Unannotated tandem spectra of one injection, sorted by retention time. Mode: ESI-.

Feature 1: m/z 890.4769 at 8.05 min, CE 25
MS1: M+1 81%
'197.869','20'
'267.969','100'
'270.902','21'
'312.968','24'
'493.122','28'
'548.237','44'

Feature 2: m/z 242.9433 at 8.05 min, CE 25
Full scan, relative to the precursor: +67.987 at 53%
'146.961','31'
'170.099','3'
'174.956','100'
'199.064','2'
'206.890','2'
'233.247','3'

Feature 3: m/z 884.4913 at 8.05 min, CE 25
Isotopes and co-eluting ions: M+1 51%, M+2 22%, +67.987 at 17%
'112.985','100'
'141.095','3'
'180.972','7'
'241.012','10'
'281.249','5'
'282.254','4'
'303.233','5'
'304.238','6'
'368.251','4'
'616.475','4'

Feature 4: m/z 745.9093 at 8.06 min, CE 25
'78.958','9'
'168.043','29'
'281.249','2'
'685.532','100'
'686.535','25'

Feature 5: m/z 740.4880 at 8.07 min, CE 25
'217.927','13'
'227.202','62'
'228.206','12'
'253.218','100'
'281.766','11'
'377.155','11'
'606.805','11'
'688.498','33'

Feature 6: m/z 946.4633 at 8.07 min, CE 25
'146.961','13'
'174.956','100'
'242.944','13'
'301.943','8'
'713.164','5'

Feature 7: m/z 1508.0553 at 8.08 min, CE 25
'76.195','25'
'102.957','37'
'152.829','30'
'152.995','28'
'196.170','28'
'214.095','58'
'255.235','73'
'633.006','29'
'685.544','34'
'807.504','100'
'901.698','31'
'961.556','27'

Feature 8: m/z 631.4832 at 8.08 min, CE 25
'140.011','33'
'216.186','23'
'253.219','17'
'534.680','11'
'565.404','12'
'607.647','12'
'614.500','11'
'631.486','100'

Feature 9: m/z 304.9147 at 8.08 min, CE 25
'87.568','6'
'92.577','5'
'95.639','6'
'108.831','5'
'121.282','5'
'146.961','19'
'174.956','100'
'243.364','6'
'253.011','6'
'279.626','7'

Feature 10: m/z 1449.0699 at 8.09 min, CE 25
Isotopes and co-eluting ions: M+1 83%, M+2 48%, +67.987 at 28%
'78.958','3'
'168.043','8'
'227.202','4'
'253.218','8'
'685.532','100'
'686.529','3'
'688.498','6'
'745.533','2'

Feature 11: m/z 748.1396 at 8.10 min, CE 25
'168.043','2'
'227.202','54'
'253.218','100'
'452.281','5'
'688.495','40'

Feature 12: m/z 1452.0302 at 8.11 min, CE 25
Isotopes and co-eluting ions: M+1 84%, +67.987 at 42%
'168.043','3'
'227.202','53'
'253.218','100'
'452.279','7'
'685.539','3'
'686.537','4'
'687.540','4'
'688.495','92'
'689.504','4'
'748.516','5'

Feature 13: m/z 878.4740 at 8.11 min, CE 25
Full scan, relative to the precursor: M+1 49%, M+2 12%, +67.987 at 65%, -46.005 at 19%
'90.918','2'
'106.893','2'
'118.967','3'
'146.961','28'
'174.956','100'
'360.921','3'
'417.351','2'
'546.622','2'
'559.963','2'

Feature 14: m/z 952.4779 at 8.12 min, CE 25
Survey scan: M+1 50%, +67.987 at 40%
'112.985','100'
'159.084','7'
'180.973','15'
'248.961','6'
'278.041','5'
'491.180','6'
'543.452','6'
'692.248','5'

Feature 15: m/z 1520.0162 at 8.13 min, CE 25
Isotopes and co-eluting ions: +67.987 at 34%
'111.202','3'
'112.985','100'
'117.085','3'
'117.095','3'
'124.739','3'
'227.202','6'
'253.219','10'
'401.111','3'
'422.957','4'
'688.495','6'

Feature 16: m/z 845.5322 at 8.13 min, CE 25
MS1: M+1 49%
'84.060','16'
'152.995','21'
'199.835','17'
'241.011','31'
'253.218','21'
'277.277','19'
'279.233','18'
'301.947','36'
'307.263','100'
'327.234','49'
'468.419','17'
'845.530','95'

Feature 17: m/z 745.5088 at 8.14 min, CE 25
'78.958','6'
'168.043','22'
'253.218','4'
'281.250','6'
'685.532','100'
'745.504','3'

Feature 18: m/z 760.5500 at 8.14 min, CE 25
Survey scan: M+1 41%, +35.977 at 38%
'97.924','3'
'108.136','4'
'140.012','4'
'196.038','5'
'239.201','22'
'241.218','4'
'251.202','14'
'253.219','23'
'255.233','4'
'257.228','8'
'277.219','5'
'279.235','27'
'281.250','100'
'299.260','28'
'301.219','28'
'303.233','6'
'569.848','4'
'700.497','21'

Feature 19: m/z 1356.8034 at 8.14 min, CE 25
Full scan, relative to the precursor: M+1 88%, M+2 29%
'87.008','49'
'221.029','27'
'290.091','100'
'458.239','24'
'1356.823','36'

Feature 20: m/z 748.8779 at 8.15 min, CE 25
'168.043','2'
'225.186','3'
'227.202','52'
'228.206','4'
'253.218','100'
'254.222','10'
'255.233','2'
'452.281','4'
'688.495','27'
'689.498','10'

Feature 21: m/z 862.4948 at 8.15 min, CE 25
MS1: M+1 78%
'95.903','13'
'115.920','32'
'115.932','12'
'130.983','23'
'158.977','100'
'335.364','13'

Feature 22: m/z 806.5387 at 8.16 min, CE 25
'78.958','21'
'96.969','2'
'102.956','15'
'152.995','49'
'170.104','2'
'233.284','2'
'255.234','100'
'283.244','9'
'303.291','2'
'327.235','25'
'391.227','56'
'409.238','24'
'463.226','9'
'568.811','3'
'719.468','32'
'746.518','4'

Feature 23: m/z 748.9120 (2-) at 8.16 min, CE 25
'168.043','3'
'225.187','6'
'227.202','53'
'228.206','5'
'253.218','100'
'254.222','13'
'452.279','6'
'688.495','58'
'689.499','31'

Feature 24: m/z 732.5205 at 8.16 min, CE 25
'78.958','17'
'152.995','27'
'227.203','11'
'253.218','33'
'255.234','43'
'271.229','55'
'276.209','10'
'281.249','100'
'391.228','24'
'417.243','13'
'494.668','11'
'645.450','34'
'672.506','11'

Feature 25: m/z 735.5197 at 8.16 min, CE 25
'81.089','6'
'92.870','6'
'140.011','11'
'167.789','6'
'168.043','12'
'196.038','12'
'203.106','7'
'227.202','100'
'228.205','63'
'245.167','7'
'253.221','9'
'283.244','40'
'284.248','42'
'327.234','77'
'328.236','82'
'411.913','7'
'424.249','12'
'425.253','10'
'438.496','7'
'656.840','8'
'685.531','39'

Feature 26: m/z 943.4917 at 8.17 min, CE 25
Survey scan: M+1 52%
'80.987','19'
'117.978','21'
'174.956','100'
'242.942','27'
'275.009','22'
'330.319','19'
'368.974','19'
'408.961','21'
'459.961','19'
'463.733','20'
'590.751','23'
'676.122','26'
'714.659','21'
'858.526','29'

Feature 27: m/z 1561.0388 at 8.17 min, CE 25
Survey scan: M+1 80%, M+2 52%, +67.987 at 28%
'78.958','7'
'79.518','2'
'147.312','2'
'152.996','5'
'223.002','5'
'241.012','21'
'255.233','19'
'259.243','2'
'303.234','20'
'345.879','2'
'391.224','11'
'512.604','2'
'539.909','2'
'553.279','11'
'857.522','100'
'858.532','7'

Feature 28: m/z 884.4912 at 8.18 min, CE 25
'78.958','14'
'112.985','100'
'152.995','21'
'180.972','9'
'223.001','16'
'241.012','73'
'242.016','7'
'259.025','5'
'281.250','49'
'282.253','28'
'297.039','10'
'303.234','42'
'304.237','33'
'305.248','4'
'329.248','5'
'417.245','17'
'418.246','13'
'439.233','5'
'579.296','12'
'580.301','14'
'694.755','4'

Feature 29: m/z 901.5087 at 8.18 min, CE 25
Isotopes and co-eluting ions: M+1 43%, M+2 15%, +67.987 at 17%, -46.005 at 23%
'152.996','9'
'189.156','3'
'241.012','25'
'253.218','20'
'279.940','3'
'281.250','20'
'299.259','4'
'313.970','3'
'384.851','3'
'389.212','4'
'417.245','9'
'579.297','8'
'740.210','3'
'833.522','100'
'833.702','5'

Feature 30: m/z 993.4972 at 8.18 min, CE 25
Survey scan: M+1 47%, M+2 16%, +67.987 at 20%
'78.899','5'
'78.958','6'
'139.862','5'
'241.013','20'
'255.234','16'
'303.236','24'
'379.163','6'
'391.225','10'
'553.283','9'
'796.025','6'
'857.522','100'
'857.698','8'

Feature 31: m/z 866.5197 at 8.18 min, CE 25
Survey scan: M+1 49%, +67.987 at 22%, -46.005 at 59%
'112.985','100'
'153.102','5'
'210.265','5'
'252.180','5'
'312.204','5'
'480.272','6'

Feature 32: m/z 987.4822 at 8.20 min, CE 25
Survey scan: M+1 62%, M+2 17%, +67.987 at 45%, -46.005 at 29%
'141.127','6'
'156.017','6'
'236.948','12'
'301.952','19'
'371.007','13'
'399.002','32'
'417.013','100'
'655.245','22'
'657.233','8'
'703.249','7'
'798.573','7'

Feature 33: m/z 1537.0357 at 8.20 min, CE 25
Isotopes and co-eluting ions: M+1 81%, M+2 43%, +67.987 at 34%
'78.958','12'
'144.684','11'
'151.213','13'
'151.467','10'
'152.995','20'
'169.022','10'
'192.747','11'
'241.012','23'
'253.219','22'
'281.249','24'
'365.581','11'
'417.245','22'
'676.570','10'
'820.618','14'
'833.524','100'
'935.850','12'
'1171.229','14'
'1279.265','11'

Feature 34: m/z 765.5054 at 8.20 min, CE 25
'104.968','20'
'129.866','20'
'227.202','75'
'228.205','41'
'253.218','100'
'254.221','66'
'303.238','27'
'304.238','30'
'329.250','76'
'330.252','63'
'715.498','25'

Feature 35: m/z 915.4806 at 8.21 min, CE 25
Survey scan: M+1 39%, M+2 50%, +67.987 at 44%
'91.880','17'
'241.012','25'
'857.520','100'
'897.831','15'

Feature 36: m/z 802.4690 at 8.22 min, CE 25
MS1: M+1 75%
'215.163','50'
'254.033','49'
'327.234','100'
'328.983','52'
'647.973','49'

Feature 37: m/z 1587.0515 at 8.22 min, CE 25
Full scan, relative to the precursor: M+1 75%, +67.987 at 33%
'96.969','5'
'104.205','4'
'116.315','4'
'152.995','10'
'177.380','4'
'223.002','7'
'241.012','31'
'248.891','4'
'255.233','21'
'281.250','17'
'297.042','8'
'297.324','5'
'303.235','37'
'391.229','13'
'411.243','5'
'417.241','8'
'553.279','6'
'598.405','4'
'857.522','100'
'858.530','7'
'883.537','56'

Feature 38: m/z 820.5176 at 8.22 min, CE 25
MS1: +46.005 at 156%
'152.996','32'
'163.150','15'
'253.218','25'
'255.234','100'
'281.250','51'
'282.252','31'
'301.946','32'
'328.719','15'
'333.846','19'
'343.906','16'
'391.228','41'
'409.240','23'
'719.456','41'

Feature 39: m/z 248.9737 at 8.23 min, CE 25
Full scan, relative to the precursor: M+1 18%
'112.985','6'
'219.798','1'
'248.974','100'

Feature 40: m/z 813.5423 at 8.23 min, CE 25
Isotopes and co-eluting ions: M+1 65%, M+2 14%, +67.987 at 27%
'112.985','100'
'115.006','6'
'267.239','6'
'485.837','7'

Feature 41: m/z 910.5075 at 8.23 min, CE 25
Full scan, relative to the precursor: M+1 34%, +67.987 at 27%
'112.985','100'
'180.973','12'
'257.989','4'
'330.035','4'
'418.847','5'
'510.621','4'
'836.736','4'
'908.843','4'

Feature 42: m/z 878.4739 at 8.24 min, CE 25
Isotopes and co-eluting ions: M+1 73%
'117.975','10'
'125.919','12'
'139.002','10'
'146.961','30'
'174.956','100'
'196.866','10'
'281.250','29'
'290.309','12'
'378.212','11'
'578.748','14'
'753.684','14'

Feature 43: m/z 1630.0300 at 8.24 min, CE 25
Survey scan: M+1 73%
'86.955','42'
'188.056','40'
'188.074','47'
'217.367','54'
'237.447','37'
'461.762','54'
'857.514','100'
'858.527','89'
'969.024','45'

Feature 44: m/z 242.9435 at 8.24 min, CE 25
'121.916','3'
'146.961','25'
'149.128','3'
'174.956','100'
'232.123','3'

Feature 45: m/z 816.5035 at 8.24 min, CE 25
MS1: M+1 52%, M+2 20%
'87.007','3'
'112.985','100'
'253.218','3'
'279.233','3'
'301.948','5'
'386.232','3'
'624.709','3'

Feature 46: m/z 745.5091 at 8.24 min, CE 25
'78.958','6'
'168.043','19'
'281.249','5'
'685.532','100'

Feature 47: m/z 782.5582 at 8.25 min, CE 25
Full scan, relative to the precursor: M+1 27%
'153.188','5'
'227.204','6'
'253.218','24'
'255.234','100'
'301.949','8'
'371.880','5'
'389.284','5'
'554.817','6'
'565.159','6'
'594.919','6'
'626.251','5'
'722.540','36'

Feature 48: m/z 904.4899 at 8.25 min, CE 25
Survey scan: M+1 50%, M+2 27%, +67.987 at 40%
'89.024','8'
'97.919','4'
'101.023','4'
'146.961','30'
'174.956','100'
'203.955','4'
'213.947','15'
'378.285','4'
'858.603','11'

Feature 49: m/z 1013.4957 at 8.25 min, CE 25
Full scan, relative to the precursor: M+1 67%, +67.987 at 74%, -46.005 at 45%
'236.948','12'
'254.961','7'
'254.995','7'
'301.950','23'
'371.007','15'
'399.004','39'
'417.012','100'
'491.970','7'
'622.623','7'
'635.247','11'
'657.240','13'
'681.263','17'
'703.250','12'

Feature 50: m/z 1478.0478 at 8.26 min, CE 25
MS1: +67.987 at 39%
'227.202','24'
'253.218','100'
'275.903','3'
'317.250','3'
'333.942','3'
'478.294','4'
'492.729','3'
'686.539','3'
'688.495','29'
'701.186','4'
'714.509','30'

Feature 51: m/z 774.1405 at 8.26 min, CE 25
'253.218','100'
'478.296','4'
'714.511','23'

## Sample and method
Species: Homo sapiens
Mass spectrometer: ABI Sciex 6600 TripleTOF
Material: Cultured cells
Genotype: wild type
Strain: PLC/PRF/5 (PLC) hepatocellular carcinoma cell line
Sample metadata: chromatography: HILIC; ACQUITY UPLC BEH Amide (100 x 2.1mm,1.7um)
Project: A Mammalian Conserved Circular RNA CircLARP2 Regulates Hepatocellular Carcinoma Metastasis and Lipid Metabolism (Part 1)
